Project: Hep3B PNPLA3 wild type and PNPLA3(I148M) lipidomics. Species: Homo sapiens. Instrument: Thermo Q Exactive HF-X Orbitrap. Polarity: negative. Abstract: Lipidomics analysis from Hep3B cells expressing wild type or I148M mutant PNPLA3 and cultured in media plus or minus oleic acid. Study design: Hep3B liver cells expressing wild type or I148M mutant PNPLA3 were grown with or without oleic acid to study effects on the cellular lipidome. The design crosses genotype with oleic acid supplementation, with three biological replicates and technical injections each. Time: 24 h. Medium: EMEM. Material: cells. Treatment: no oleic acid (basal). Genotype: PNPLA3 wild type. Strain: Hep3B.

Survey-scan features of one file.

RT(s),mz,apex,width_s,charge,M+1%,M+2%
1238,674.9349,5.4e4,11,-,-,-
1238,715.6133,5.1e4,18,-,-,-
1239,536.8840,1.8e5,22,-,-,-
1239,958.8796,1.0e5,5,1,63,-
1239,581.5279,8.9e4,25,1,42,-
1239,216.9807,4.5e4,24,-,-,-
1239,668.6274,4.4e4,24,-,-,-
1239,202.9284,3.4e5,25,-,-,-
1239,249.0357,1.5e5,14,-,-,-
1239,500.4386,1.3e5,15,-,-,-
1239,247.8199,1.1e5,5,-,-,-
1239,250.1084,1.1e5,5,-,-,-
1239,214.3593,8.3e4,11,-,-,-
1239,203.9285,4.8e4,18,-,-,-
1240,266.9324,7.0e4,4,-,-,-
1240,265.9377,4.2e4,4,-,-,-
1241,249.0282,8.8e4,4,-,-,-
1241,953.7820,6.1e4,5,-,-,-
1241,429.1505,4.7e4,8,-,-,-
1242,404.9290,1.1e5,12,-,-,-
1243,893.7375,6.8e4,4,1,55,47
1243,268.9544,4.3e4,14,-,-,-
1244,242.1761,5.4e4,54,-,-,-
1245,225.0073,1.2e5,8,-,-,-
1245,215.0045,5.7e4,12,-,-,-
1246,336.9415,9.9e4,11,-,-,-
1246,955.7970,4.5e4,5,1,67,-
1246,867.7221,4.4e4,5,1,52,-
1247,851.7351,3.5e5,4,1,51,17
1247,207.1022,4.5e4,10,-,-,-
1247,299.0263,4.5e4,11,-,-,-
1248,226.9657,2.2e5,13,-,-,-
1248,228.9633,5.1e4,13,-,-,-
1249,265.1476,4.1e4,22,-,-,-
1250,248.9752,2.9e5,14,-,-,-
1250,249.0318,2.5e5,8,-,-,-
1250,248.9797,9.8e4,13,-,-,-
1250,348.9541,9.3e4,34,-,-,-
1250,248.9361,7.4e4,8,-,-,-
1251,306.9191,2.0e5,15,-,-,-
1251,400.9093,1.6e5,15,-,-,-
1252,446.9058,1.7e5,15,-,-,-
1252,430.9281,6.6e4,14,-,-,-
1252,265.9507,4.9e4,23,-,-,-
1252,300.9021,4.3e4,13,-,-,-
1252,462.8802,4.1e4,17,-,-,-
1253,582.8804,7.4e4,19,-,-,-
1254,504.9366,3.3e5,19,-,-,-
1254,274.9767,2.5e5,20,-,-,-
1254,656.8852,1.9e5,18,-,-,-
1254,442.8941,1.2e5,19,-,-,-
1254,468.8966,9.9e4,21,-,-,-
1254,248.9406,8.9e4,17,-,-,-
1254,248.9307,7.6e4,13,-,-,-
1254,386.9396,7.6e4,21,-,-,-
1254,597.5461,4.7e4,26,-,-,-
1254,600.9297,4.6e4,4,-,-,-
1254,624.8685,4.5e4,5,-,-,-
1255,248.9844,7.1e4,15,-,-,-
1255,488.8934,4.6e4,7,-,-,-
1255,248.7133,4.5e4,14,-,-,-
1255,1012.8747,4.4e4,20,-,-,-
1255,672.8601,4.0e4,13,-,-,-
1256,470.9721,1.3e5,13,-,-,-
1256,932.8657,7.5e4,7,1,58,-
1257,583.5306,2.2e5,27,-,-,-
1257,249.0356,1.5e5,7,-,-,-
1257,394.8918,4.0e4,19,-,-,-
1258,332.9220,1.4e5,17,-,-,-
1258,374.9068,1.4e5,14,-,-,-
1258,510.8814,7.4e4,18,-,-,-
1258,401.9255,7.0e4,18,-,-,-
1258,368.8896,6.2e4,16,-,-,-
1258,435.8940,6.1e4,26,-,-,-
1258,640.5957,5.8e4,24,-,-,-
1258,436.8770,4.9e4,13,-,-,-
1258,464.9551,4.4e4,15,-,-,-
1259,385.9389,2.5e5,22,-,-,-
1259,248.8879,1.8e5,14,-,-,-
1259,536.8840,1.8e5,21,-,-,-
1259,522.9147,7.5e4,16,-,-,-
1259,367.9607,6.1e4,13,-,-,-
1259,471.4041,5.8e4,15,-,-,-
1259,369.9648,5.6e4,14,-,-,-
1259,240.9285,5.2e4,13,-,-,-
1259,514.4544,4.4e4,21,-,-,-
1259,532.9425,4.3e4,13,-,-,-
1259,529.4715,4.2e4,24,-,-,-
1260,514.8932,1.2e5,14,-,-,-
1260,296.8931,9.4e4,21,-,-,-
1260,333.9381,8.1e4,13,-,-,-
1260,273.9805,6.5e4,19,-,-,-
1260,606.9476,6.3e4,22,-,-,-
1260,376.9037,6.2e4,14,-,-,-
1260,392.9563,4.5e4,10,-,-,-
1260,297.2436,4.1e4,6,-,-,-
1261,588.8980,1.5e5,17,-,-,-
1261,249.0286,1.3e5,5,-,-,-
1261,569.5148,8.2e4,22,-,-,-
1261,556.8807,6.0e4,13,-,-,-
1261,352.9880,5.3e4,18,-,-,-
1261,546.9269,4.2e4,15,-,-,-
1262,436.9493,9.6e4,21,-,-,-
1262,604.8720,6.0e4,17,-,-,-
1262,668.6269,4.8e4,21,-,-,-
1263,958.8814,1.1e5,6,1,82,-
1263,410.9515,7.0e4,18,-,-,-
1263,578.8691,6.8e4,7,-,-,-
1263,280.8985,5.8e4,22,-,-,-
1263,248.9796,5.5e4,4,-,-,-
1263,469.9132,5.1e4,16,-,-,-
1263,674.9348,4.7e4,14,-,-,-
1264,294.9503,2.8e5,21,-,-,-
1264,735.5818,1.6e5,18,1,51,46
1264,859.5876,1.3e5,6,1,77,29
1264,839.6199,4.7e4,4,-,-,-
1264,813.5982,3.2e5,6,1,48,16
1264,797.6026,1.6e5,5,1,65,-
1264,793.6299,1.0e5,9,1,58,-
1264,719.5868,6.6e4,11,1,53,-
1264,715.6137,6.1e4,16,1,55,-
1264,582.5310,4.4e4,17,-,-,-
1265,762.6016,1.1e5,9,1,42,-
1265,572.9246,5.8e4,16,-,-,-
1265,724.8733,4.4e4,16,-,-,-
1265,757.6471,4.0e4,22,-,-,-
1266,649.6507,1.2e5,109,-,-,-
1266,612.5642,8.9e4,23,-,-,-
1266,713.6206,7.4e4,21,-,-,-
1266,364.8796,4.8e4,18,-,-,-
1267,538.9596,1.3e5,20,-,-,-
1267,710.6501,7.5e4,21,-,-,-
1267,295.9518,4.1e4,21,-,-,-
1268,378.9185,3.1e5,16,-,-,-
1268,932.8655,1.1e5,5,1,86,-
1268,695.6551,7.0e4,23,-,-,-
1268,248.9271,5.8e4,9,-,-,-
1268,248.9887,5.5e4,5,-,-,-
1268,240.9286,4.4e4,7,-,-,-
1269,286.0269,1.7e5,56,-,-,-
1269,317.9514,8.0e4,15,-,-,-
1269,957.8135,7.3e4,5,1,71,-
1269,373.0493,5.0e4,5,-,-,-
1269,272.0194,4.6e4,9,-,-,-
1270,250.9645,3.2e5,20,-,-,-
1270,204.9701,1.6e5,8,-,-,-
1270,250.1084,1.0e5,6,-,-,-
1270,247.8200,9.2e4,6,-,-,-
1270,960.8958,7.4e4,5,1,73,-
1270,357.0114,4.8e4,21,-,-,-
1271,921.7683,4.2e4,4,-,-,-
1271,228.9634,4.0e4,18,-,-,-
1272,931.7979,3.8e5,5,1,66,24
1272,248.9845,8.0e4,11,-,-,-
1272,404.9293,7.9e4,11,-,-,-
1272,650.6543,6.7e4,59,-,-,-
1272,225.8970,4.2e4,21,-,-,-
1272,304.9142,4.1e4,18,-,-,-
1272,268.9545,4.0e4,13,-,-,-
1273,225.0073,7.1e4,11,-,-,-
1273,359.0709,6.8e4,14,-,-,-
1273,251.0922,4.0e4,8,-,-,-
1274,895.7534,4.7e4,4,-,-,-
1275,879.7670,1.9e5,4,1,57,18
1275,226.9660,1.7e5,13,1,18,-
1275,336.9417,7.9e4,12,-,-,-
1275,429.1507,6.1e4,11,-,-,-
1275,214.3575,5.9e4,12,-,-,-
1276,266.9324,5.0e4,13,-,-,-
1277,267.0101,1.7e5,18,-,-,-
1277,371.9011,7.8e4,17,-,-,-
1278,248.9797,9.2e4,12,-,-,-
1278,248.9362,7.2e4,11,-,-,-
1278,248.9888,5.5e4,12,-,-,-
1278,472.9170,4.0e4,6,-,-,-
1279,333.9381,8.6e4,6,-,-,-
1279,308.9162,6.7e4,6,-,-,-
1279,582.8807,6.4e4,26,-,-,-
1279,506.9818,3.9e4,19,-,-,-
1279,674.9346,4.5e4,25,-,-,-
1279,396.9680,4.2e4,7,-,-,-
1280,514.8934,1.2e5,9,-,-,-
1280,606.9477,7.3e4,28,-,-,-
1280,960.8973,5.5e4,4,-,-,-
1280,646.8569,5.3e4,24,-,-,-
1280,664.6701,5.0e4,54,-,-,-
1280,556.8807,4.6e4,26,-,-,-
1280,488.8936,4.2e4,7,-,-,-
1281,578.8692,7.5e4,25,-,-,-
1281,604.8721,6.9e4,28,-,-,-
1281,624.8687,5.0e4,9,-,-,-
1281,714.8441,4.0e4,15,-,-,-
1282,672.8597,4.2e4,25,-,-,-
1282,738.5833,4.2e4,23,-,-,-
1283,364.8797,6.1e4,24,-,-,-
1283,546.9267,5.7e4,21,-,-,-
1283,597.5466,4.4e4,22,-,-,-
1286,813.5984,3.5e5,13,1,47,12
1286,793.6298,1.1e5,12,1,54,-
1286,798.6062,9.2e4,13,1,35,-
1286,695.6553,7.1e4,23,-,-,-
1287,859.5879,1.4e5,11,1,62,-
1287,724.8733,5.8e4,18,-,-,-
1287,839.6186,4.1e4,8,-,-,-
1287,762.6020,1.1e5,26,1,55,-
1288,735.5820,1.9e5,27,1,53,41
1288,843.5932,5.8e4,12,-,-,-
1289,797.6030,1.7e5,13,-,-,-
1290,792.8604,4.3e4,24,-,-,-
1290,274.0879,4.1e4,20,-,-,-
1290,696.6583,3.9e4,19,-,-,-
1291,280.8985,7.5e4,28,-,-,-
1291,243.9532,4.2e4,4,-,-,-
1292,555.4990,2.9e5,28,-,-,-
1292,656.8856,2.1e5,24,-,-,-
1292,960.8969,1.2e5,5,1,61,-
1292,510.8814,8.7e4,27,-,-,-
1292,719.5866,6.2e4,26,-,-,-
1292,572.9247,6.2e4,25,-,-,-
1292,214.3579,6.0e4,12,-,-,-
1293,430.0692,8.3e4,28,-,-,-
1293,273.9805,6.8e4,24,-,-,-
1293,473.2827,5.0e4,30,-,-,-
1293,248.8829,4.7e4,8,-,-,-
1293,312.8882,4.3e4,19,-,-,-
1294,249.0348,1.4e5,14,-,-,-
1294,206.9422,4.5e4,27,-,-,-
1294,761.6047,4.4e4,50,-,-,-
1295,639.5938,1.3e5,28,-,-,-
1295,386.9397,7.3e4,14,-,-,-
1295,376.9037,6.2e4,14,-,-,-
1295,367.9606,6.1e4,13,-,-,-
1295,542.4864,4.5e4,15,-,-,-
1295,226.9111,4.5e4,25,-,-,-
1296,400.9093,1.3e5,52,-,-,-
1296,296.8932,1.1e5,28,-,-,-
1296,248.9797,7.4e4,15,-,-,-
1296,469.9133,4.9e4,26,-,-,-
1296,324.9685,4.7e4,14,-,-,-
1296,751.7177,4.6e4,27,-,-,-
1296,504.9366,3.8e5,23,1,15,-
1296,442.8941,1.2e5,28,-,-,-
1296,248.9406,6.9e4,14,-,-,-
1296,352.9881,5.9e4,9,-,-,-
1296,723.6861,5.7e4,30,-,-,-
1296,529.4721,5.2e4,8,-,-,-
1296,368.8897,3.9e4,14,-,-,-
1297,521.9133,3.0e5,24,1,26,-
1297,556.5020,1.4e5,25,-,-,-
1297,513.4519,9.0e4,29,-,-,-
1297,407.1688,5.8e4,14,-,-,-
1297,439.8885,5.1e4,16,-,-,-
1297,640.9118,4.0e4,23,-,-,-
1298,385.9389,2.6e5,17,-,-,-
1298,584.5336,1.0e5,25,1,21,-
1298,667.6247,9.8e4,24,-,-,-
1298,214.3613,8.1e4,11,-,-,-
1298,457.3887,8.1e4,24,-,-,-
1298,297.0592,5.1e4,28,-,-,-
1298,315.2540,4.6e4,22,-,-,-
1298,302.8281,4.0e4,10,-,-,-
1299,611.5624,1.9e5,24,1,49,-
1299,541.4839,9.1e4,28,-,-,-
1299,715.6137,7.2e4,6,1,49,-
1299,462.3228,4.9e4,27,-,-,-
1299,688.9577,4.3e4,24,-,-,-
1299,312.1721,4.2e4,67,-,-,-
1299,390.8810,4.1e4,15,-,-,-
1299,503.9356,3.9e4,20,-,-,-
1300,300.9750,2.0e5,179,-,-,-
1300,528.4702,1.6e5,28,-,-,-
1300,538.9598,1.1e5,28,-,-,-
1300,410.9515,7.7e4,23,-,-,-
1300,248.9797,7.6e4,6,-,-,-
1301,274.9768,2.8e5,26,-,-,-
1301,499.4357,2.7e5,29,1,43,-
1301,536.8841,1.9e5,27,-,-,-
1301,248.8894,1.8e5,12,-,-,-
1301,436.9496,9.8e4,80,-,-,-
1301,401.9255,7.2e4,18,-,-,-
1301,248.9846,6.2e4,11,-,-,-
1301,248.9279,5.5e4,9,-,-,-
1301,514.4548,5.1e4,29,-,-,-
1301,392.9563,4.5e4,17,-,-,-
1301,240.9285,4.4e4,8,-,-,-
1302,374.9067,1.5e5,28,-,-,-
1302,239.1289,4.0e4,15,-,-,-
1304,907.7974,1.3e5,4,1,73,-
1305,317.9513,7.1e4,18,-,-,-
1305,404.9294,5.2e4,9,-,-,-
1306,332.9220,1.4e5,26,-,-,-
1306,362.9409,7.4e4,26,-,-,-
1307,974.8470,4.5e4,4,-,-,-
1307,973.8443,4.1e4,4,-,-,-
1308,677.6819,1.3e5,15,1,52,-
1309,523.5097,2.0e5,24,-,-,-
1309,446.9060,1.6e5,29,-,-,-
1309,482.4662,1.3e5,23,-,-,-
1309,510.4973,9.7e4,15,-,-,-
1309,733.7448,9.6e4,13,-,-,-
1309,498.1534,7.5e4,21,-,-,-
1309,486.9965,6.7e4,17,-,-,-
1309,203.9285,5.9e4,19,-,-,-
1309,594.5916,5.8e4,13,-,-,-
1309,762.7796,4.3e4,35,-,-,-
1309,595.5678,4.1e4,14,-,-,-
1310,439.4158,2.7e5,219,-,-,-
1310,719.7288,8.5e4,20,1,59,-
1310,531.4087,5.7e4,25,-,-,-
1311,521.9131,8.8e4,4,-,-,-
1311,402.9847,1.9e5,32,1,11,-
1311,306.9191,1.8e5,36,-,-,-
1311,311.1688,1.7e5,253,-,-,-
1311,397.3688,1.7e5,218,-,-,-
1311,325.1843,1.6e5,241,-,-,-
1311,374.9067,1.5e5,19,-,-,-
1311,241.9961,1.5e5,10,2,17,-
1311,454.4350,1.1e5,46,1,20,-
1311,663.6664,1.0e5,72,-,-,-
1311,511.4735,6.6e4,19,-,-,-
1311,453.9262,5.1e4,11,1,40,-
1311,817.8383,4.6e4,52,-,-,-
1311,444.8912,4.2e4,21,-,-,-
1312,495.4786,2.3e5,225,1,38,-
1312,334.9974,1.9e5,30,-,-,-
1312,367.9066,1.4e5,31,-,-,-
1312,691.6975,1.3e5,15,1,45,-
1312,579.5725,1.2e5,13,1,53,-
1312,559.4403,8.7e4,13,-,-,-
1312,524.5132,8.3e4,17,-,-,-
1312,552.5445,6.8e4,13,-,-,-
1312,761.7758,6.5e4,20,-,-,-
1312,747.7600,6.4e4,15,1,53,-
1312,539.5050,5.8e4,14,-,-,-
1312,587.4716,5.5e4,34,-,-,-
1312,775.7915,5.4e4,15,1,55,-
1312,734.7485,4.6e4,19,-,-,-
1312,767.7505,4.3e4,15,-,-,-
1312,739.7185,4.0e4,32,-,-,-
1313,565.5566,1.4e5,49,-,-,-
1313,607.6040,9.8e4,15,1,53,-
1313,789.8069,5.8e4,12,1,63,-
1314,705.7133,1.4e5,14,1,51,-
1314,242.9945,5.7e4,8,-,-,-
1314,1013.8768,5.1e4,7,-,-,-
1314,803.8227,4.5e4,16,-,-,-
1315,470.9722,1.5e5,39,-,-,-
1315,214.3584,6.4e4,19,-,-,-
1316,442.8941,1.1e5,21,-,-,-
1316,280.8984,6.5e4,12,-,-,-
1317,286.0269,1.4e5,19,-,-,-
1317,430.0692,6.7e4,19,-,-,-
1317,460.9435,5.0e4,19,-,-,-
1318,273.9806,6.4e4,39,-,-,-
1318,295.9513,5.7e4,14,-,-,-
1318,247.8201,5.6e4,16,-,-,-
1318,640.9118,4.3e4,48,-,-,-
1318,312.8881,3.9e4,9,-,-,-
1318,249.0323,1.3e5,11,-,-,-
1318,296.8931,7.9e4,13,-,-,-
1318,248.9797,6.2e4,9,-,-,-
1318,367.9608,5.5e4,15,-,-,-
1318,407.1688,4.5e4,28,-,-,-
1319,504.9366,3.2e5,16,1,14,-
1319,536.8842,1.7e5,17,-,-,-
1319,248.9751,1.2e5,10,-,-,-
1319,248.9482,1.2e5,16,-,-,-
1319,473.2827,6.8e4,24,-,-,-
1319,250.1084,5.7e4,19,-,-,-
1320,274.9769,2.2e5,71,-,-,-
1320,248.8879,1.3e5,11,-,-,-
1320,249.0361,8.0e4,9,-,-,-
1321,227.9816,4.7e4,28,-,-,-
1321,248.9845,4.7e4,11,-,-,-
1321,469.9132,4.6e4,17,-,-,-
1322,248.9407,5.1e4,36,-,-,-
1322,364.8798,4.9e4,25,-,-,-
1323,204.9701,8.5e4,18,-,-,-
1323,572.9247,7.6e4,38,-,-,-
1323,546.9269,5.4e4,14,-,-,-
1323,557.5025,4.2e4,27,-,-,-
1324,248.9794,5.1e4,4,-,-,-
1325,410.9516,6.9e4,43,-,-,-
1325,214.3615,6.1e4,17,-,-,-
1326,249.0287,7.0e4,11,-,-,-
1326,245.9009,4.0e4,44,-,-,-
1328,840.6224,4.7e4,15,-,-,-
1331,677.5430,4.3e4,16,-,-,-
1332,797.6030,3.3e5,13,1,58,-
1332,244.9006,2.2e5,225,-,-,-
1332,859.5880,2.0e5,22,-,-,-
1332,815.6050,9.1e4,12,-,-,-
1333,695.6564,9.5e4,29,-,-,-
1333,843.5932,9.1e4,16,-,-,-
1333,777.6345,5.6e4,8,1,52,-
1335,226.9626,4.1e4,4,-,-,-
1336,674.9348,5.7e4,43,-,-,-
1336,248.9797,4.0e4,12,-,-,-
1343,248.9723,2.3e5,19,-,-,-
1343,604.8719,6.8e4,34,-,-,-
